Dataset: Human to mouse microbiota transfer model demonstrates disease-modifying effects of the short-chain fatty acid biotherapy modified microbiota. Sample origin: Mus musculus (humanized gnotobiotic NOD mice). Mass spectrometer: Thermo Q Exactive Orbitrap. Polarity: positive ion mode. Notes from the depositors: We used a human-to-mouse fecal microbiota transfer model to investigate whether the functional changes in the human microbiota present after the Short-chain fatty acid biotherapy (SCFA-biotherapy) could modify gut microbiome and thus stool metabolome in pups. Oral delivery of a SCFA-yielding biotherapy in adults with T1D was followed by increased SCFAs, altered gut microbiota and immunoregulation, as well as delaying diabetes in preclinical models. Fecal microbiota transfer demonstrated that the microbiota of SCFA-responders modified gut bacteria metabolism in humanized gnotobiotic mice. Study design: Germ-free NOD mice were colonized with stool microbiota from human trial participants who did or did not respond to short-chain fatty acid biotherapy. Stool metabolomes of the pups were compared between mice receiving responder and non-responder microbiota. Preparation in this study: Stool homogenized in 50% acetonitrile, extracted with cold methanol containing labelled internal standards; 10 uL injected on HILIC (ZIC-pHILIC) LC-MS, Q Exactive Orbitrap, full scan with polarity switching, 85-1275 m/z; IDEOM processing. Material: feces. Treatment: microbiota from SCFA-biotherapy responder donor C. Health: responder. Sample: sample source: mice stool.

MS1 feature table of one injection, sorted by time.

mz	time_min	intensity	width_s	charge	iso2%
161.0923	13.08	2.4e6	21	-	-
123.0444	13.08	1.6e6	16	-	-
297.1190	13.08	1.1e6	25	-	-
192.1090	13.09	4.0e6	17	-	-
198.0767	13.09	3.3e6	36	-	-
231.0981	13.09	3.1e6	70	-	-
188.1034	13.09	2.8e6	25	-	-
163.0605	13.09	1.1e6	18	-	-
305.0843	13.11	9.9e5	61	-	-
336.0920	13.12	2.0e6	20	-	-
349.1110	13.12	1.6e6	45	-	-
144.1023	13.12	1.3e6	14	-	-
260.1497	13.14	1.9e6	15	-	-
281.1503	13.15	4.8e6	15	1	-
231.1172	13.15	9.6e5	15	-	-
400.1702	13.17	9.5e5	5	-	-
430.1577	13.17	9.2e5	18	-	-
225.0370	13.18	2.4e6	18	-	-
172.0674	13.18	2.2e6	17	-	-
188.0359	13.18	1.6e6	15	-	-
314.1463	13.18	1.6e6	36	-	-
197.0911	13.18	1.2e6	23	-	-
298.1017	13.18	1.2e6	28	-	-
423.2610	13.18	9.5e5	17	-	-
287.1241	13.20	3.9e6	26	-	-
201.0875	13.20	3.4e6	37	-	-
390.1073	13.20	3.0e6	19	1	-
187.0720	13.20	1.6e6	45	-	-
313.1157	13.20	1.3e6	20	-	-
244.1183	13.20	1.3e6	26	-	-
415.1711	13.20	1.2e6	29	-	-
239.1509	13.21	2.2e6	13	-	-
302.0872	13.21	1.9e6	33	-	-
188.0924	13.21	1.6e6	33	-	-
274.1883	13.23	1.3e6	18	-	-
348.1272	13.23	1.0e6	37	-	-
636.1224	13.23	9.4e5	18	-	-
408.1177	13.24	2.8e6	20	1	-
769.1610	13.24	1.1e6	19	-	-
413.0727	13.24	9.9e5	16	-	-
206.1393	13.24	9.4e5	14	-	-
246.0611	13.26	1.5e6	14	-	-
290.1505	13.26	1.3e6	15	-	-
180.0776	13.26	1.2e6	13	-	-
387.1883	13.26	1.0e6	22	-	-
286.1766	13.27	1.6e6	16	-	-
362.1443	13.27	1.5e6	24	-	-
190.1193	13.29	4.1e6	14	-	-
329.1323	13.29	9.6e5	14	-	-
245.0640	13.30	2.2e6	25	-	-
256.0935	13.32	2.3e6	26	-	-
174.0879	13.32	1.1e6	19	-	-
340.1875	13.32	1.1e6	17	-	-
187.1084	13.32	9.1e5	16	-	-
233.1137	13.33	4.0e6	17	-	-
374.2388	13.33	9.1e5	16	-	-
267.1348	13.35	3.2e6	27	1	-
380.1819	13.35	1.6e6	22	-	-
203.1397	13.37	1.7e6	17	-	-
338.1416	13.37	1.4e6	16	-	-
335.1350	13.38	2.5e6	29	-	-
222.1343	13.38	1.5e6	16	-	-
246.1818	13.38	9.7e5	16	-	-
254.1240	13.38	9.1e5	15	-	-
319.1507	13.40	2.8e6	18	-	-
351.1291	13.40	9.2e5	17	-	-
194.1031	13.41	3.0e6	27	-	-
310.1142	13.41	2.1e6	21	-	-
366.0645	13.41	1.9e6	22	-	-
246.1342	13.41	1.6e6	16	-	-
401.2045	13.41	1.4e6	19	-	-
294.1451	13.41	1.2e6	15	-	-
399.2606	13.41	1.2e6	17	-	-
281.1119	13.41	1.2e6	43	-	-
274.1403	13.41	1.1e6	19	-	-
292.1526	13.43	1.5e6	26	-	-
368.0613	13.43	1.1e6	20	-	-
301.1762	13.43	9.9e5	12	-	-
211.6060	13.44	1.7e6	16	-	-
217.1552	13.44	1.0e6	26	-	-
180.0872	13.47	3.0e6	25	-	-
314.1715	13.47	1.4e6	13	-	-
371.2014	13.47	1.3e6	18	-	-
158.0928	13.49	1.1e6	17	-	-
268.1038	13.49	1.1e6	28	-	-
401.1675	13.49	9.8e5	46	-	-
265.1283	13.49	9.2e5	14	-	-
436.2406	13.50	1.4e6	21	-	-
332.1336	13.50	1.2e6	40	-	-
402.1511	13.52	1.8e6	29	-	-
357.1658	13.52	1.6e6	16	-	-
442.1440	13.52	1.0e6	23	-	-
272.1610	13.53	2.0e6	15	-	-
441.2361	13.53	1.2e6	10	-	-
347.1575	13.53	9.7e5	24	-	-
222.0978	13.55	3.8e6	48	-	-
358.1610	13.55	1.4e6	17	-	-
360.1665	13.55	1.3e6	27	-	-
442.2707	13.55	1.1e6	50	-	-
240.1078	13.55	1.0e6	26	-	-
